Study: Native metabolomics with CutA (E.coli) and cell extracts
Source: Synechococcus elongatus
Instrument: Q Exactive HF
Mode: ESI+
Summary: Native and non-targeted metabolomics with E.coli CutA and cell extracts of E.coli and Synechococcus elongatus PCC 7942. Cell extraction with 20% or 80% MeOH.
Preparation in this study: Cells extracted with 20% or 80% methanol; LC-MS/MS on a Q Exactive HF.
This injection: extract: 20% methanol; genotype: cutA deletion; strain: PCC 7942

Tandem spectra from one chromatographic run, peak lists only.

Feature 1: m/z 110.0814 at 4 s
mz <- c(110.0797, 96.8874, 82.0656, 55.0184)
intensity <- c(100, 18, 52, 21)

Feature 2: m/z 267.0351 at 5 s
mz <- c(267.0327, 265.0202, 252.9826, 230.9979, 228.9988, 227.0219, 91.0578, 73.0472, 55.9480)
intensity <- c(8, 10, 24, 9, 36, 11, 100, 63, 6)

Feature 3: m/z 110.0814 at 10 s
mz <- c(110.0796, 102.9830, 92.0496, 82.0734, 82.0654, 81.0014, 67.0549, 65.0389)
intensity <- c(100, 19, 32, 22, 69, 18, 18, 18)

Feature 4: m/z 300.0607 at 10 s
mz <- c(300.0596, 286.0281, 284.0520, 279.9531, 269.9972, 104.1012, 91.0574)
intensity <- c(17, 100, 17, 15, 35, 13, 18)

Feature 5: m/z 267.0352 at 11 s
mz <- c(267.0316, 265.0197, 252.9824, 251.0014, 229.0011, 227.0213, 91.0578, 73.0474)
intensity <- c(14, 14, 18, 8, 26, 10, 100, 57)

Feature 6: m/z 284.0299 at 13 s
mz <- c(269.9981, 269.9754, 268.0221, 241.0585, 121.1044, 93.0547, 92.0569, 91.0576, 73.0473)
intensity <- c(100, 65, 21, 21, 16, 31, 17, 62, 30)

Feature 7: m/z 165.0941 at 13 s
mz <- c(165.0906, 137.0964, 137.0598, 119.0522, 103.0576, 93.0371, 91.0578, 73.0473, 57.0341)
intensity <- c(4, 4, 4, 5, 3, 12, 100, 33, 6)

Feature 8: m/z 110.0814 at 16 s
mz <- c(110.0790, 92.0494, 82.0655, 68.0576, 57.0340)
intensity <- c(100, 31, 83, 22, 19)

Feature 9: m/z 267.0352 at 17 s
mz <- c(252.9825, 229.0002, 221.7471, 176.8777, 164.9843, 91.0577, 86.0749, 73.0473)
intensity <- c(18, 33, 45, 16, 41, 100, 14, 28)

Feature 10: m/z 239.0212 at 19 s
mz <- c(221.1654, 221.1293, 212.1751, 212.1428, 194.1288, 167.1180, 164.9849, 153.1020, 151.0865, 141.1020, 139.0865, 138.0911, 137.0706, 125.1074, 125.0708, 124.0757, 123.0916, 114.0915, 112.0760, 111.0919, 110.0964, 110.0602, 109.0761, 100.0760, 98.0602, 97.0762, 96.0810, 86.0968, 86.0603, 84.0811, 83.0608, 82.0654, 72.0814, 70.0658, 58.0658, 56.0501)
intensity <- c(38, 45, 43, 47, 39, 38, 100, 38, 35, 38, 35, 28, 28, 38, 36, 34, 43, 33, 37, 69, 30, 30, 43, 50, 37, 59, 29, 31, 40, 49, 42, 39, 59, 68, 52, 30)

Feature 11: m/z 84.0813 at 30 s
mz <- c(84.0813, 57.0534, 56.0502)
intensity <- c(93, 15, 100)

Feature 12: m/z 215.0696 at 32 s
mz <- c(215.0695, 197.1282, 191.9706, 179.1186, 172.0055, 150.9686, 132.9584, 106.9278, 74.0971, 73.9501)
intensity <- c(100, 32, 6, 9, 6, 12, 8, 4, 19, 4)

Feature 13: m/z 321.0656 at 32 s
mz <- c(229.0454, 229.0184, 211.0075, 199.0079, 180.9967, 172.9922, 168.9978, 154.9816, 142.9824)
intensity <- c(3, 100, 22, 45, 8, 12, 4, 23, 4)

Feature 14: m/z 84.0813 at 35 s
mz <- c(84.0813, 56.0502, 55.9351, 53.0029, 52.9081)
intensity <- c(72, 100, 16, 26, 11)

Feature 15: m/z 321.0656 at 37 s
mz <- c(229.0184, 211.0078, 199.0078, 180.9970, 172.9922, 168.9971, 154.9817, 142.9818)
intensity <- c(100, 22, 48, 7, 14, 6, 23, 6)

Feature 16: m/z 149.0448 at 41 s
mz <- c(149.0451, 121.0383, 121.0288, 93.0372, 91.0581, 75.0267, 73.0474, 57.0342)
intensity <- c(81, 13, 39, 57, 100, 45, 33, 22)

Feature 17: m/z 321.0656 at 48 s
mz <- c(229.0185, 220.7520, 211.0076, 199.0081, 180.9969, 172.9928, 168.9970, 154.9817, 142.9820)
intensity <- c(100, 7, 22, 49, 10, 13, 4, 27, 5)

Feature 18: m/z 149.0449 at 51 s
mz <- c(149.0449, 128.1705, 121.0644, 121.0285, 93.0370, 91.0579, 78.0568, 75.0267, 73.0474, 57.0339)
intensity <- c(71, 12, 11, 41, 40, 100, 9, 37, 52, 29)

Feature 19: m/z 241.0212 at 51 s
mz <- c(241.0228, 224.1825, 208.9955, 178.9845, 169.0002, 166.9848, 164.9835, 150.9895, 134.9586, 91.0798)
intensity <- c(13, 5, 100, 17, 16, 92, 7, 53, 12, 5)

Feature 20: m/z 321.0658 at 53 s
mz <- c(275.0435, 229.0453, 229.0185, 211.0077, 199.0082, 180.9970, 172.9919, 168.9974, 154.9817, 142.9818)
intensity <- c(3, 3, 100, 21, 46, 10, 11, 6, 26, 4)

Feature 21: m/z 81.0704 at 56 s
mz <- c(81.0705, 79.0547, 54.0344, 53.0392)
intensity <- c(100, 92, 9, 21)

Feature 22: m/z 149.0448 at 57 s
mz <- c(149.0450, 121.0280, 93.0372, 91.0577, 75.0272, 73.0475, 62.0189)
intensity <- c(69, 31, 54, 100, 35, 49, 26)

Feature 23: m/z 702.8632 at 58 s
mz <- c(362.9254, 226.9513, 158.9640, 90.9771)
intensity <- c(6, 100, 62, 66)

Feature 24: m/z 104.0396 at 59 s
mz <- c(85.0320, 82.0267, 76.0268, 73.0215, 67.0215, 57.0342, 56.0501)
intensity <- c(19, 22, 100, 7, 19, 3, 3)

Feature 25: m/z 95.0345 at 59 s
mz <- c(85.0320, 82.0267, 77.0089, 76.0268, 73.0214, 67.0215, 57.0342)
intensity <- c(14, 7, 6, 100, 4, 30, 6)

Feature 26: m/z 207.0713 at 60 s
mz <- c(207.0713, 189.0608, 177.0607, 171.0502, 159.0502, 151.0451, 141.0396, 133.0346, 129.0400, 121.0347, 115.0241, 103.0243)
intensity <- c(77, 9, 16, 9, 50, 32, 4, 100, 4, 7, 6, 16)

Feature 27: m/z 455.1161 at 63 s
mz <- c(455.1157, 405.0230, 387.0885, 290.9786, 232.9891, 225.0344, 190.9777, 172.9668, 165.0130, 135.0028, 116.9924, 114.1088, 104.9925, 103.8829, 90.9772)
intensity <- c(100, 8, 5, 11, 5, 9, 16, 8, 8, 9, 6, 4, 36, 4, 11)

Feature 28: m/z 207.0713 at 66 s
mz <- c(207.0715, 189.0607, 177.0606, 171.0503, 159.0502, 156.0509, 151.0451, 141.0397, 133.0346, 129.0398, 121.0346, 115.0242, 103.0243, 85.0139)
intensity <- c(73, 8, 19, 8, 48, 3, 31, 4, 100, 5, 7, 6, 14, 3)

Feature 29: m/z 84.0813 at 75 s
mz <- c(84.0812, 67.0548, 56.0502, 55.0549, 53.0028)
intensity <- c(100, 1, 12, 10, 1)

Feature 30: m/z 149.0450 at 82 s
mz <- c(149.0451, 129.8886, 121.0663, 121.0284, 93.0370, 91.0582, 75.0265, 73.0471, 57.0341)
intensity <- c(81, 14, 17, 29, 68, 100, 35, 46, 16)

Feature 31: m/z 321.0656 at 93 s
mz <- c(263.2038, 247.0279, 246.9869, 229.0184, 228.9783, 211.0085, 199.0082, 192.0607, 181.2022, 180.9978, 172.9922, 172.9523, 168.9980, 154.9821, 91.0498)
intensity <- c(4, 5, 5, 100, 29, 21, 49, 6, 5, 10, 9, 10, 6, 26, 4)

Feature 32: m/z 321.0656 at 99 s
mz <- c(279.8770, 265.9824, 246.9877, 229.0183, 228.9799, 219.8547, 212.2196, 211.0075, 199.0081, 180.9972, 172.9920, 168.9975, 154.9822, 154.9426, 142.9825)
intensity <- c(3, 4, 6, 100, 18, 17, 4, 24, 47, 9, 10, 7, 25, 4, 8)

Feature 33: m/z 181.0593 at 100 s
mz <- c(181.0594, 175.0682, 168.9974, 154.9819, 153.0646, 152.0567, 142.9818, 116.9665, 80.9454)
intensity <- c(100, 3, 5, 7, 24, 95, 4, 10, 3)

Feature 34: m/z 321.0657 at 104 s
mz <- c(246.9903, 229.0184, 228.9803, 219.8568, 219.8319, 211.0079, 199.0081, 180.9973, 172.9931, 154.9813, 142.9817)
intensity <- c(4, 100, 13, 8, 5, 21, 45, 11, 16, 19, 7)

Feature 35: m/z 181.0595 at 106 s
mz <- c(181.0593, 154.9821, 153.0645, 152.0566, 142.9818, 141.0411, 116.9664)
intensity <- c(100, 4, 22, 84, 4, 4, 9)

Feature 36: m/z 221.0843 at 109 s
mz <- c(221.0848, 164.9848, 91.0578, 73.0474)
intensity <- c(14, 3, 100, 45)

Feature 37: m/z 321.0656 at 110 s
mz <- c(246.9883, 229.0186, 228.9810, 211.0079, 199.0080, 180.9970, 172.9924, 172.9521, 168.9971, 154.9818, 142.9822)
intensity <- c(5, 100, 13, 20, 40, 9, 12, 5, 5, 23, 4)

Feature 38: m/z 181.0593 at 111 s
mz <- c(181.0592, 154.9817, 153.0645, 152.0567, 142.9816, 116.9661, 80.9454)
intensity <- c(100, 6, 18, 82, 5, 11, 3)

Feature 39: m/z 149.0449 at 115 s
mz <- c(149.0452, 121.0289, 93.0372, 91.0579, 75.0266, 73.0472, 65.0389, 64.9367, 57.0342)
intensity <- c(70, 26, 50, 100, 21, 40, 10, 8, 21)

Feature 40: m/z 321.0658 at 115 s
mz <- c(229.0184, 228.9782, 221.1560, 221.1320, 211.0074, 199.0080, 180.9971, 172.9923, 168.9975, 154.9816, 142.9821, 138.0553)
intensity <- c(100, 10, 4, 7, 19, 47, 11, 9, 4, 26, 5, 5)
